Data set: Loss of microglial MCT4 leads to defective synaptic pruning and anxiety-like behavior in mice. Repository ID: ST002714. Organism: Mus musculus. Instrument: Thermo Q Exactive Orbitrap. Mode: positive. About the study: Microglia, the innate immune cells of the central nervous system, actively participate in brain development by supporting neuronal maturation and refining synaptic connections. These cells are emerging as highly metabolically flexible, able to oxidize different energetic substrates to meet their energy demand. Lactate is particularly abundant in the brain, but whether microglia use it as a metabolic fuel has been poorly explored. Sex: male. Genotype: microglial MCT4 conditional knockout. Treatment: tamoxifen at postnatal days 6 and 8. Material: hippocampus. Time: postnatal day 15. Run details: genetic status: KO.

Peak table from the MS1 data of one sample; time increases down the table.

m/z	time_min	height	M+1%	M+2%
84.058	3.05	1.5e4	-	-
328.321	3.05	5.3e3	-	-
84.044	3.06	4.3e4	-	-
114.055	3.06	2.8e3	-	-
86.059	3.07	4.5e3	-	-
628.195	3.08	9.3e3	-	-
707.543	3.08	5.8e3	-	-
93.057	3.08	3.8e3	-	-
170.089	3.08	2.9e3	-	-
85.393	3.08	2.8e3	-	-
84.045	3.09	4.6e4	-	-
85.040	3.09	1.3e4	-	-
88.112	3.09	5.1e3	-	-
310.311	3.09	4.7e3	-	-
99.055	3.09	3.2e3	-	-
397.311	3.09	2.5e3	-	-
105.042	3.10	3.5e5	-	-
104.107	3.10	9.6e4	-	-
74.071	3.10	6.6e4	-	-
79.990	3.10	3.4e4	-	-
122.925	3.10	3.3e4	-	-
74.097	3.10	2.7e4	-	-
86.097	3.10	2.0e4	-	-
90.977	3.10	1.3e4	-	-
156.042	3.10	6.0e3	-	-
206.886	3.10	5.6e3	-	-
81.988	3.10	4.6e3	-	-
130.050	3.10	2.8e3	-	-
85.076	3.10	2.4e3	-	-
114.066	3.11	2.1e5	4	2
110.020	3.11	6.1e4	-	-
102.074	3.11	4.0e4	-	-
84.058	3.11	1.8e4	-	-
399.326	3.11	1.3e4	27	-
102.066	3.11	1.3e4	-	-
132.532	3.11	7.0e3	-	-
138.058	3.11	5.3e3	-	-
680.481	3.11	5.2e3	-	-
132.003	3.11	3.3e3	-	-
75.055	3.11	3.2e3	-	-
100.051	3.11	2.8e3	-	-
89.729	3.11	2.5e3	-	-
125.084	3.11	2.5e3	-	-
84.044	3.11	6.4e4	-	-
171.149	3.11	5.0e4	-	-
113.071	3.11	4.7e4	-	-
274.873	3.11	1.0e4	-	-
290.847	3.11	5.9e3	-	-
354.319	3.11	5.5e3	-	-
230.248	3.11	4.4e3	-	-
410.849	3.11	3.9e3	-	-
155.155	3.11	3.4e3	-	-
510.784	3.11	3.4e3	-	-
426.823	3.11	3.1e3	-	-
83.280	3.11	2.9e3	-	-
276.872	3.11	2.7e3	-	-
153.139	3.12	1.0e5	-	-
774.544	3.12	8.9e4	-	-
103.955	3.12	2.5e4	-	-
522.356	3.12	1.7e4	31	-
105.954	3.12	1.2e4	-	-
663.454	3.12	1.0e4	49	-
145.980	3.12	7.7e3	-	-
525.375	3.12	4.4e3	-	-
132.048	3.12	3.7e3	-	-
87.399	3.12	3.2e3	-	-
414.735	3.12	2.8e3	-	-
81.393	3.12	2.7e3	-	-
732.555	3.13	5.8e4	44	-
84.508	3.13	3.4e4	-	-
820.527	3.13	1.4e4	-	-
706.539	3.13	1.1e4	-	-
296.295	3.13	7.8e3	-	-
846.541	3.13	7.1e3	-	-
685.436	3.13	5.6e3	-	-
359.241	3.13	5.3e3	-	-
716.523	3.13	3.7e3	57	-
81.617	3.13	3.5e3	-	-
454.293	3.13	3.4e3	-	-
89.953	3.13	3.4e3	-	-
89.729	3.13	3.1e3	-	-
368.390	3.13	3.0e3	-	-
842.568	3.13	2.7e3	-	-
85.169	3.13	2.6e3	-	-
818.569	3.13	2.5e3	-	-
850.557	3.13	2.5e3	-	-
85.393	3.13	2.5e3	-	-
681.485	3.13	2.4e3	-	-
365.321	3.14	1.3e4	-	-
701.410	3.14	3.7e3	-	-
94.053	3.16	2.4e3	-	-
381.316	3.17	3.5e4	27	-
170.097	3.18	5.1e5	14	-
124.087	3.18	2.8e5	-	-
114.066	3.18	1.1e5	-	-
74.071	3.18	1.1e5	-	-
84.045	3.18	8.8e4	-	-
116.107	3.18	7.7e4	6	-
79.990	3.18	5.3e4	-	-
122.925	3.18	4.6e4	-	-
86.097	3.18	3.5e4	-	-
122.097	3.18	2.6e4	-	-
76.039	3.18	2.3e4	-	-
84.058	3.18	2.2e4	-	-
136.022	3.18	1.7e4	-	-
106.951	3.18	1.6e4	-	-
73.029	3.18	1.5e4	-	-
137.046	3.18	1.3e4	-	-
258.900	3.18	1.1e4	-	-
152.022	3.18	1.1e4	-	-
781.558	3.18	8.9e3	-	-
319.264	3.18	8.9e3	-	-
124.923	3.18	8.8e3	-	-
190.912	3.18	8.6e3	-	-
187.127	3.18	8.4e3	-	-
199.181	3.18	7.8e3	-	-
100.076	3.18	7.7e3	-	-
122.547	3.18	6.9e3	-	-
101.068	3.18	6.3e3	-	-
94.065	3.18	6.0e3	-	-
89.841	3.18	5.9e3	-	-
101.074	3.18	5.7e3	-	-
148.061	3.18	3.9e3	-	-
84.911	3.18	3.6e3	-	-
179.064	3.18	3.5e3	-	-
81.617	3.18	3.2e3	-	-
125.084	3.18	3.1e3	-	-
89.953	3.18	3.0e3	-	-
83.280	3.18	2.9e3	-	-
84.731	3.18	2.7e3	-	-
81.393	3.18	2.6e3	-	-
103.075	3.18	2.5e3	-	-
256.264	3.18	2.4e3	-	-
342.337	3.19	6.1e3	-	-
132.035	3.19	2.9e3	-	-
110.020	3.20	4.8e4	-	-
100.063	3.20	1.1e4	-	-
85.040	3.20	8.6e3	-	-
104.107	3.21	1.4e5	6	-
140.082	3.21	3.4e4	-	-
74.097	3.21	3.0e4	-	-
179.093	3.21	2.4e4	-	-
367.337	3.21	7.3e3	-	-
385.347	3.21	6.9e3	-	-
148.087	3.21	6.6e3	-	-
102.068	3.21	5.9e3	-	-
120.056	3.21	5.6e3	-	-
330.337	3.21	5.4e3	-	-
89.507	3.21	5.2e3	-	-
137.082	3.21	5.2e3	-	-
149.083	3.21	3.0e3	-	-
103.955	3.23	2.0e4	-	-
101.068	3.23	4.1e3	-	-
84.045	3.24	7.2e4	-	-
118.086	3.24	2.3e4	-	-
172.153	3.24	4.7e3	-	-
120.048	3.24	4.4e3	-	-
130.087	3.24	2.6e3	-	-
105.042	3.27	7.0e5	-	-
81.045	3.27	1.5e5	-	-
113.071	3.27	1.2e5	5	-
140.082	3.27	6.7e4	-	-
100.063	3.27	5.7e4	-	-
99.055	3.27	4.2e4	-	-
179.093	3.27	2.4e4	-	-
71.061	3.27	1.9e4	-	-
95.060	3.27	1.7e4	-	-
68.050	3.27	7.8e3	-	-
85.076	3.27	7.5e3	-	-
98.071	3.27	6.8e3	-	-
117.066	3.27	6.4e3	-	-
96.056	3.27	5.3e3	-	-
84.067	3.27	2.8e3	-	-
132.077	3.28	4.3e4	6	-
89.507	3.28	4.6e3	-	-
85.048	3.28	3.7e3	-	-
342.861	3.28	3.4e3	-	-
86.060	3.28	2.5e3	-	-
105.042	3.28	5.7e5	-	-
146.981	3.28	5.1e5	-	-
170.097	3.28	3.8e5	-	-
153.139	3.28	1.4e5	-	-
125.084	3.28	2.9e3	-	-
167.093	3.28	2.4e3	-	-
284.295	3.29	5.4e4	20	-
798.542	3.29	3.0e4	45	18
770.511	3.29	1.6e4	54	-
820.526	3.29	1.2e4	-	-
796.527	3.29	1.1e4	53	-
372.233	3.29	8.9e3	27	-
342.337	3.29	8.6e3	-	-
65.019	3.29	3.9e3	-	-
89.841	3.29	3.8e3	-	-
172.103	3.29	3.5e3	-	-
90.065	3.29	3.3e3	-	-
480.309	3.29	2.9e3	-	-
358.835	3.29	2.7e3	-	-
824.556	3.29	2.6e3	-	-
69.045	3.30	2.0e5	-	-
310.311	3.30	1.3e5	19	-
